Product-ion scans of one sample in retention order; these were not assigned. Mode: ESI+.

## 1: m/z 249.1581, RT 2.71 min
• 249.158 → 100
• 216.986 → 5
• 210.065 → 5
• 209.120 → 6
• 190.921 → 7
• 189.056 → 6
• 180.943 → 5
• 170.858 → 6
• 170.000 → 5
• 165.065 → 6
• 162.975 → 9
• 155.973 → 5
• 148.021 → 5
• 136.987 → 5

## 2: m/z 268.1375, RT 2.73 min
• 268.136 → 100
• 266.123 → 18
• 252.106 → 8
• 250.122 → 35
• 232.117 → 9
• 231.993 → 11
• 209.117 → 8
• 176.032 → 11
• 169.047 → 8
• 162.914 → 8
• 154.099 → 10
• 139.037 → 8
• 133.064 → 8
• 117.068 → 12

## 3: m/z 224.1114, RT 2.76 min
• 224.110 → 100
• 179.207 → 4
• 172.122 → 4
• 167.070 → 8
• 163.117 → 4
• 143.089 → 4
• 143.055 → 4
• 139.080 → 4
• 121.098 → 4
• 116.055 → 5
• 111.079 → 4
• 99.042 → 4
• 97.973 → 4
• 77.913 → 4

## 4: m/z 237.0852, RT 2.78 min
• 237.083 → 67
• 228.201 → 19
• 222.097 → 22
• 218.937 → 17
• 198.043 → 21
• 195.914 → 17
• 180.028 → 18
• 176.068 → 76
• 150.091 → 19
• 144.002 → 17
• 141.042 → 17
• 135.025 → 17
• 126.054 → 100
• 108.092 → 17

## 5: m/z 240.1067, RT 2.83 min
• 240.106 → 100
• 238.126 → 15
• 238.090 → 21
• 229.062 → 6
• 224.110 → 9
• 222.097 → 15
• 218.108 → 6
• 200.930 → 6
• 186.943 → 6
• 180.985 → 13
• 163.977 → 9
• 162.972 → 39
• 158.050 → 6
• 121.102 → 6

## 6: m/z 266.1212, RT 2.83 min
• 266.119 → 100
• 264.145 → 12
• 262.959 → 10
• 250.132 → 8
• 248.106 → 10
• 236.119 → 10
• 207.104 → 8
• 156.988 → 9
• 152.050 → 14
• 138.983 → 13
• 136.077 → 10
• 121.104 → 9
• 111.025 → 8
• 107.051 → 8

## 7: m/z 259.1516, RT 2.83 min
• 259.152 → 100
• 257.258 → 12
• 257.092 → 12
• 256.946 → 10
• 241.124 → 11
• 236.942 → 9
• 229.056 → 12
• 198.032 → 9
• 181.098 → 8
• 179.060 → 10
• 162.980 → 8
• 156.060 → 9
• 109.108 → 8
• 101.947 → 9

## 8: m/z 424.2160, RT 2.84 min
• 424.214 → 100
• 410.200 → 11
• 409.226 → 19
• 408.220 → 31
• 407.209 → 12
• 406.202 → 12
• 382.246 → 11
• 305.110 → 16
• 280.132 → 15
• 252.105 → 21
• 189.118 → 10
• 152.057 → 12
• 151.075 → 13
• 140.061 → 20

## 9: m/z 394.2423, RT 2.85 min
• 394.240 → 68
• 392.226 → 50
• 387.200 → 7
• 378.229 → 11
• 377.236 → 25
• 376.228 → 100
• 359.225 → 14
• 358.218 → 42
• 325.242 → 8
• 247.999 → 7
• 152.052 → 8
• 128.064 → 7
• 119.083 → 9
• 103.051 → 11

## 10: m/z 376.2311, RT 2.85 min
• 376.231 → 100
• 374.214 → 59
• 374.172 → 10
• 363.098 → 11
• 361.201 → 16
• 360.201 → 27
• 358.220 → 20
• 345.200 → 10
• 342.199 → 11
• 339.166 → 12
• 331.110 → 10
• 244.097 → 10
• 196.115 → 10
• 178.023 → 9

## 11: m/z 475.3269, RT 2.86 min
• 475.325 → 100
• 465.130 → 10
• 458.232 → 16
• 430.107 → 9
• 394.242 → 15
• 270.994 → 11
• 225.133 → 12
• 200.930 → 10
• 185.095 → 10
• 173.058 → 10
• 171.004 → 10
• 167.003 → 10
• 157.106 → 9
• 157.036 → 9

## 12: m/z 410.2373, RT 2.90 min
• 410.236 → 100
• 408.223 → 26
• 394.231 → 11
• 393.230 → 8
• 392.226 → 49
• 390.214 → 7
• 378.206 → 6
• 375.226 → 6
• 374.215 → 19
• 360.201 → 6
• 224.112 → 14
• 140.056 → 12
• 129.070 → 8
• 111.079 → 8

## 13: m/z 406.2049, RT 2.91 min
• 406.203 → 100
• 392.223 → 47
• 391.212 → 50
• 390.208 → 37
• 389.188 → 20
• 388.189 → 29
• 376.190 → 23
• 369.169 → 18
• 308.083 → 17
• 271.142 → 18
• 245.985 → 17
• 222.094 → 18
• 140.050 → 25
• 132.856 → 17

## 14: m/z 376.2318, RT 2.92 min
• 376.230 → 71
• 374.215 → 100
• 360.199 → 14
• 359.221 → 7
• 358.219 → 7
• 344.214 → 4
• 343.192 → 5
• 342.185 → 7
• 220.079 → 5
• 205.091 → 5
• 178.067 → 6
• 166.066 → 9
• 161.098 → 6
• 140.055 → 6

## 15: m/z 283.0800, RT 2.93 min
• 283.078 → 100
• 281.135 → 11
• 281.105 → 10
• 269.921 → 11
• 265.111 → 8
• 239.107 → 10
• 225.153 → 8
• 218.105 → 10
• 210.097 → 10
• 187.025 → 12
• 184.027 → 8
• 175.151 → 9
• 154.089 → 9
• 113.026 → 8

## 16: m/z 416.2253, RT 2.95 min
• 416.224 → 100
• 413.193 → 16
• 397.735 → 10
• 388.254 → 10
• 353.290 → 10
• 309.814 → 10
• 220.034 → 10
• 214.062 → 11
• 192.067 → 11
• 161.102 → 11
• 153.058 → 9
• 151.024 → 10
• 132.100 → 10
• 125.094 → 9

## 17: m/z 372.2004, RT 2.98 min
• 342.185 → 100
• 340.174 → 40
• 324.177 → 43
• 297.098 → 35
• 274.133 → 56
• 232.117 → 39
• 220.077 → 41
• 215.079 → 37
• 206.097 → 52
• 204.082 → 37
• 166.064 → 64
• 145.103 → 37
• 123.028 → 33
• 105.071 → 41

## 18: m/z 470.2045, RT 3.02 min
• 454.220 → 8
• 413.288 → 13
• 408.204 → 16
• 407.207 → 39
• 406.204 → 100
• 392.226 → 17
• 376.236 → 9
• 374.216 → 22
• 357.221 → 11
• 178.068 → 8
• 166.070 → 13
• 147.080 → 10
• 140.054 → 9
• 111.046 → 10

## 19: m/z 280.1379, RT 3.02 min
• 280.137 → 100
• 275.059 → 10
• 270.105 → 8
• 264.103 → 17
• 248.114 → 25
• 236.186 → 8
• 231.938 → 8
• 206.964 → 9
• 172.083 → 8
• 166.033 → 8
• 159.078 → 9
• 152.052 → 11
• 139.058 → 11
• 93.073 → 9

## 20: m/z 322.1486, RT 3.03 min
• 322.146 → 100
• 276.163 → 9
• 276.105 → 14
• 239.119 → 8
• 222.043 → 9
• 217.115 → 14
• 182.101 → 11
• 180.020 → 8
• 177.037 → 11
• 161.054 → 10
• 140.093 → 10
• 134.067 → 9
• 133.064 → 13
• 131.052 → 9

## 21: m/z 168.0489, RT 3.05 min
• 168.048 → 100
• 155.044 → 5
• 153.026 → 6
• 141.103 → 4
• 140.046 → 4
• 135.072 → 4
• 131.020 → 4
• 125.998 → 15
• 125.025 → 5
• 124.023 → 9
• 107.078 → 4
• 99.012 → 4
• 96.083 → 5
• 74.904 → 4

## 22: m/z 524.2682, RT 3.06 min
• 524.265 → 100
• 522.249 → 19
• 498.490 → 19
• 490.267 → 15
• 422.128 → 9
• 410.236 → 10
• 387.165 → 10
• 378.205 → 32
• 361.208 → 13
• 360.198 → 32
• 252.122 → 10
• 194.101 → 15
• 166.066 → 14
• 153.082 → 10

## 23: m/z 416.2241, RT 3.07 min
• 416.224 → 100
• 414.209 → 60
• 413.244 → 26
• 413.176 → 11
• 402.257 → 9
• 356.173 → 9
• 254.132 → 9
• 217.086 → 9
• 204.008 → 8
• 195.082 → 12
• 181.125 → 8
• 170.068 → 8
• 167.055 → 8
• 153.053 → 8

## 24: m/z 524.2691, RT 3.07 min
• 524.265 → 100
• 522.294 → 6
• 522.245 → 7
• 521.234 → 6
• 490.264 → 6
• 451.503 → 5
• 381.123 → 5
• 378.208 → 20
• 361.200 → 8
• 360.196 → 25
• 291.964 → 5
• 261.145 → 6
• 166.071 → 8
• 161.047 → 5

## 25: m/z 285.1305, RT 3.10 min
• 285.130 → 100
• 283.078 → 12
• 267.136 → 14
• 258.982 → 9
• 248.112 → 10
• 243.053 → 10
• 229.032 → 10
• 211.096 → 12
• 207.110 → 10
• 205.133 → 10
• 200.067 → 10
• 199.997 → 10
• 196.031 → 10
• 131.079 → 14

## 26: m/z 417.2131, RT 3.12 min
• 417.209 → 100
• 414.208 → 30
• 402.247 → 18
• 385.241 → 13
• 375.085 → 10
• 313.185 → 10
• 305.138 → 13
• 271.748 → 10
• 219.067 → 12
• 191.108 → 10
• 183.056 → 10
• 179.039 → 10
• 159.088 → 11
• 109.102 → 10

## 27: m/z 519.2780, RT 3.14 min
• 519.277 → 100
• 517.311 → 11
• 517.257 → 15
• 512.675 → 10
• 439.177 → 12
• 403.190 → 14
• 360.171 → 10
• 359.168 → 28
• 358.220 → 20
• 331.099 → 9
• 315.140 → 12
• 271.146 → 10
• 253.144 → 9
• 227.124 → 11

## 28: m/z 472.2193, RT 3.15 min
• 472.218 → 100
• 470.203 → 29
• 406.207 → 23
• 376.226 → 17
• 359.167 → 17
• 342.118 → 17
• 333.192 → 20
• 315.139 → 15
• 245.138 → 24
• 227.126 → 26
• 205.124 → 14
• 194.152 → 14
• 180.080 → 18
• 168.048 → 38

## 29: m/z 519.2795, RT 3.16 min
• 519.277 → 100
• 517.260 → 9
• 360.173 → 5
• 359.168 → 22
• 358.219 → 10
• 341.233 → 8
• 316.144 → 5
• 315.140 → 10
• 283.078 → 7
• 271.155 → 4
• 248.043 → 4
• 245.132 → 6
• 244.137 → 4
• 227.128 → 17

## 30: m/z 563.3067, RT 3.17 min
• 563.305 → 100
• 561.253 → 8
• 530.988 → 6
• 529.489 → 6
• 528.502 → 15
• 475.213 → 6
• 447.220 → 9
• 403.195 → 11
• 359.168 → 20
• 315.143 → 9
• 271.194 → 6
• 271.153 → 13
• 227.130 → 7
• 120.079 → 6

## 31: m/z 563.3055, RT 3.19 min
• 563.303 → 100
• 561.249 → 7
• 475.220 → 6
• 466.214 → 6
• 404.190 → 5
• 403.192 → 20
• 376.235 → 6
• 359.166 → 21
• 272.159 → 8
• 271.152 → 17
• 252.129 → 5
• 240.121 → 7
• 227.125 → 9
• 173.100 → 5

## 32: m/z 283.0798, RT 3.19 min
• 283.078 → 73
• 281.137 → 100
• 266.125 → 9
• 263.119 → 7
• 253.059 → 7
• 239.090 → 31
• 223.091 → 13
• 205.124 → 6
• 189.121 → 6
• 178.068 → 8
• 160.081 → 7
• 149.134 → 7
• 103.055 → 7
• 98.887 → 7

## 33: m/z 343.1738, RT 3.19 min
• 343.174 → 100
• 341.176 → 3
• 310.140 → 3
• 303.080 → 3
• 285.068 → 3
• 272.957 → 4
• 263.088 → 4
• 257.108 → 4
• 242.040 → 3
• 226.991 → 3
• 226.104 → 4
• 213.023 → 3
• 213.003 → 4
• 183.105 → 3

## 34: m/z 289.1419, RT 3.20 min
• 289.141 → 100
• 287.148 → 15
• 279.114 → 10
• 271.086 → 10
• 265.911 → 11
• 257.129 → 13
• 229.118 → 15
• 215.105 → 10
• 209.074 → 9
• 197.964 → 9
• 191.152 → 9
• 175.075 → 10
• 164.036 → 9
• 147.119 → 9

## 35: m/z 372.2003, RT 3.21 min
• 372.198 → 100
• 358.221 → 44
• 340.175 → 47
• 292.944 → 32
• 242.095 → 44
• 235.162 → 31
• 214.129 → 33
• 183.126 → 36
• 169.023 → 33
• 166.069 → 54
• 153.057 → 30
• 146.104 → 30
• 114.127 → 31
• 101.118 → 34

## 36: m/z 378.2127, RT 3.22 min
• 378.210 → 100
• 376.228 → 54
• 375.215 → 10
• 361.231 → 16
• 360.233 → 11
• 359.217 → 12
• 358.217 → 15
• 345.206 → 12
• 344.203 → 54
• 326.191 → 15
• 137.061 → 14
• 131.087 → 12
• 117.069 → 15
• 105.074 → 9

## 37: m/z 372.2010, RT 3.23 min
• 372.200 → 29
• 340.169 → 29
• 275.984 → 26
• 264.141 → 28
• 246.175 → 27
• 242.201 → 29
• 222.135 → 27
• 213.116 → 26
• 206.099 → 38
• 186.927 → 28
• 176.050 → 26
• 148.035 → 28
• 114.126 → 100
• 100.112 → 71

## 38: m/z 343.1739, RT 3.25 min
• 343.173 → 100
• 341.268 → 3
• 341.192 → 4
• 326.246 → 2
• 311.108 → 2
• 270.110 → 2
• 268.233 → 2
• 263.128 → 3
• 240.233 → 2
• 238.086 → 2
• 222.909 → 2
• 197.116 → 6
• 189.025 → 2
• 183.103 → 2

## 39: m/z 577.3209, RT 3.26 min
• 577.320 → 100
• 561.375 → 7
• 549.334 → 7
• 528.496 → 8
• 482.738 → 7
• 417.211 → 14
• 373.187 → 27
• 359.163 → 13
• 254.134 → 8
• 252.121 → 9
• 236.124 → 8
• 234.114 → 9
• 227.124 → 9
• 184.072 → 7

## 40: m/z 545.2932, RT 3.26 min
• 545.291 → 100
• 542.246 → 20
• 525.247 → 16
• 498.492 → 33
• 483.213 → 18
• 482.212 → 14
• 480.469 → 20
• 472.221 → 14
• 471.223 → 55
• 387.162 → 26
• 331.097 → 33
• 203.054 → 16
• 198.974 → 14
• 184.075 → 14

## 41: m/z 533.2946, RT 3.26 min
• 533.291 → 100
• 531.288 → 5
• 530.304 → 11
• 437.078 → 6
• 417.202 → 6
• 374.186 → 7
• 373.182 → 9
• 353.163 → 6
• 329.154 → 12
• 315.143 → 7
• 313.144 → 5
• 271.152 → 7
• 258.111 → 5
• 241.138 → 7

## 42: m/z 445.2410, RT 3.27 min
• 445.240 → 100
• 442.218 → 7
• 424.224 → 8
• 410.193 → 11
• 407.196 → 8
• 329.158 → 16
• 273.026 → 6
• 270.981 → 6
• 270.117 → 7
• 239.095 → 9
• 183.065 → 9
• 173.131 → 6
• 152.053 → 8
• 107.076 → 6

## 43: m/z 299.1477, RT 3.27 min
• 299.147 → 100
• 297.146 → 7
• 280.063 → 7
• 254.092 → 7
• 236.980 → 10
• 236.143 → 8
• 223.127 → 7
• 219.097 → 7
• 180.943 → 9
• 179.959 → 7
• 175.025 → 9
• 162.980 → 7
• 161.009 → 8
• 152.077 → 7

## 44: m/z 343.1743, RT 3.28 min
• 343.172 → 100
• 327.175 → 5
• 325.280 → 6
• 325.233 → 6
• 297.119 → 6
• 282.101 → 5
• 253.087 → 5
• 251.204 → 6
• 240.240 → 5
• 233.158 → 5
• 227.036 → 6
• 210.045 → 6
• 183.059 → 5
• 151.097 → 5

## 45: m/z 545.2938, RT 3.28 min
• 545.292 → 100
• 543.277 → 12
• 542.274 → 17
• 489.480 → 17
• 483.217 → 13
• 472.223 → 23
• 471.218 → 50
• 388.152 → 13
• 360.237 → 15
• 332.098 → 13
• 331.100 → 25
• 315.105 → 13
• 275.078 → 16
• 259.077 → 16

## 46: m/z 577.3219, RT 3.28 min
• 577.320 → 100
• 556.331 → 6
• 417.204 → 19
• 373.182 → 11
• 303.172 → 8
• 285.167 → 10
• 271.147 → 8
• 253.150 → 6
• 252.120 → 14
• 241.137 → 6
• 236.125 → 6
• 234.109 → 10
• 227.125 → 15
• 139.036 → 10

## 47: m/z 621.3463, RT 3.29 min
• 621.344 → 100
• 607.205 → 15
• 556.297 → 11
• 541.195 → 10
• 539.146 → 22
• 529.054 → 11
• 476.175 → 10
• 461.233 → 12
• 425.656 → 10
• 285.170 → 10
• 279.064 → 11
• 271.146 → 16
• 217.051 → 10
• 201.008 → 10

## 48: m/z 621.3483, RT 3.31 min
• 621.342 → 100
• 556.297 → 8
• 539.140 → 8
• 535.653 → 8
• 461.234 → 8
• 420.413 → 8
• 417.208 → 14
• 403.194 → 20
• 359.172 → 8
• 329.196 → 8
• 316.156 → 8
• 271.157 → 9
• 208.081 → 8
• 109.064 → 7

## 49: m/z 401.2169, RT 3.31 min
• 401.214 → 100
• 399.306 → 9
• 368.225 → 7
• 363.095 → 7
• 357.192 → 7
• 353.146 → 8
• 325.149 → 19
• 293.159 → 7
• 285.127 → 9
• 263.883 → 7
• 254.193 → 7
• 205.121 → 7
• 147.022 → 7
• 101.012 → 8

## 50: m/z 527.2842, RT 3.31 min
• 527.282 → 100
• 525.265 → 14
• 403.440 → 9
• 378.249 → 22
• 371.897 → 11
• 365.229 → 14
• 361.901 → 11
• 299.032 → 10
• 256.196 → 9
• 192.083 → 9
• 184.074 → 27
• 166.069 → 14
• 161.116 → 14
• 104.105 → 13

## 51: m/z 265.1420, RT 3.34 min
• 265.140 → 100
• 263.140 → 10
• 254.117 → 9
• 252.084 → 8
• 251.055 → 8
• 249.182 → 14
• 233.067 → 9
• 213.099 → 9
• 192.116 → 9
• 161.097 → 9
• 161.057 → 8
• 160.131 → 8
• 149.047 → 9
• 140.013 → 9

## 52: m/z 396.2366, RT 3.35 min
• 396.235 → 100
• 394.225 → 13
• 393.217 → 9
• 376.228 → 9
• 269.136 → 13
• 240.133 → 7
• 233.113 → 8
• 194.075 → 8
• 182.080 → 7
• 172.010 → 7
• 163.112 → 9
• 133.101 → 7
• 98.066 → 9
• 93.072 → 8

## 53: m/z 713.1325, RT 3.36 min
• 713.128 → 60
• 653.125 → 23
• 652.142 → 18
• 651.124 → 65
• 650.131 → 27
• 649.130 → 100
• 593.089 → 26
• 393.081 → 26
• 385.095 → 21
• 357.101 → 24
• 183.022 → 42
• 171.022 → 36
• 153.011 → 22
• 116.018 → 18

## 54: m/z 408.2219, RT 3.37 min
• 408.220 → 100
• 406.202 → 27
• 391.214 → 20
• 390.208 → 59
• 377.233 → 8
• 376.231 → 41
• 372.197 → 13
• 340.174 → 17
• 277.126 → 9
• 166.068 → 19
• 161.096 → 9
• 152.056 → 9
• 140.053 → 14
• 97.010 → 9

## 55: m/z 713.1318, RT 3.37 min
• 713.126 → 61
• 652.129 → 25
• 651.125 → 75
• 650.134 → 41
• 649.130 → 100
• 591.086 → 23
• 395.075 → 31
• 393.077 → 30
• 359.099 → 21
• 357.103 → 44
• 345.107 → 20
• 213.069 → 21
• 183.020 → 46
• 171.022 → 50

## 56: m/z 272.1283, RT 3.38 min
• 272.128 → 100
• 270.110 → 16
• 251.071 → 8
• 233.085 → 9
• 230.873 → 9
• 229.089 → 8
• 197.011 → 8
• 159.000 → 14
• 141.991 → 8
• 139.040 → 9
• 135.118 → 8
• 113.091 → 7
• 98.976 → 8
• 97.026 → 8

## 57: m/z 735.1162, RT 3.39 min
• 735.110 → 91
• 671.111 → 45
• 638.135 → 13
• 637.133 → 30
• 635.136 → 100
• 579.092 → 23
• 578.092 → 13
• 577.093 → 47
• 533.099 → 15
• 379.085 → 13
• 361.148 → 13
• 329.030 → 26
• 272.129 → 15
• 172.028 → 13

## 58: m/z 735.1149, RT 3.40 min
• 735.108 → 82
• 675.107 → 15
• 673.118 → 16
• 672.118 → 15
• 671.107 → 15
• 638.138 → 43
• 637.131 → 36
• 635.136 → 100
• 580.101 → 21
• 579.089 → 37
• 577.098 → 67
• 533.108 → 17
• 329.033 → 22
• 220.947 → 14

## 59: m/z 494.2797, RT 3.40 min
• 494.281 → 7
• 492.278 → 100
• 491.269 → 24
• 490.282 → 6
• 347.226 → 15
• 346.221 → 30
• 328.207 → 8
• 271.119 → 4
• 181.086 → 5
• 155.096 → 4
• 147.118 → 7
• 145.102 → 6
• 140.049 → 5
• 118.079 → 4

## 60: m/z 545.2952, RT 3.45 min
• 545.292 → 100
• 527.283 → 7
• 472.226 → 13
• 471.219 → 46
• 429.211 → 4
• 401.180 → 7
• 387.164 → 7
• 373.150 → 6
• 345.113 → 4
• 332.105 → 6
• 331.100 → 27
• 275.073 → 6
• 201.037 → 8
• 185.043 → 6

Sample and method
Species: Cyanobacteria
Mass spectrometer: maXis
Preparation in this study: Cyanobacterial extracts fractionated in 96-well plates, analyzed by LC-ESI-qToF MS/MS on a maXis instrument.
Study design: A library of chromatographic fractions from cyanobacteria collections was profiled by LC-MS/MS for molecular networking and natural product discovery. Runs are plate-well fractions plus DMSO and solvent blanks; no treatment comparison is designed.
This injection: method: LC-ESI-qToF MS/MS, maXis
Project: Cyanobacteria
Accession: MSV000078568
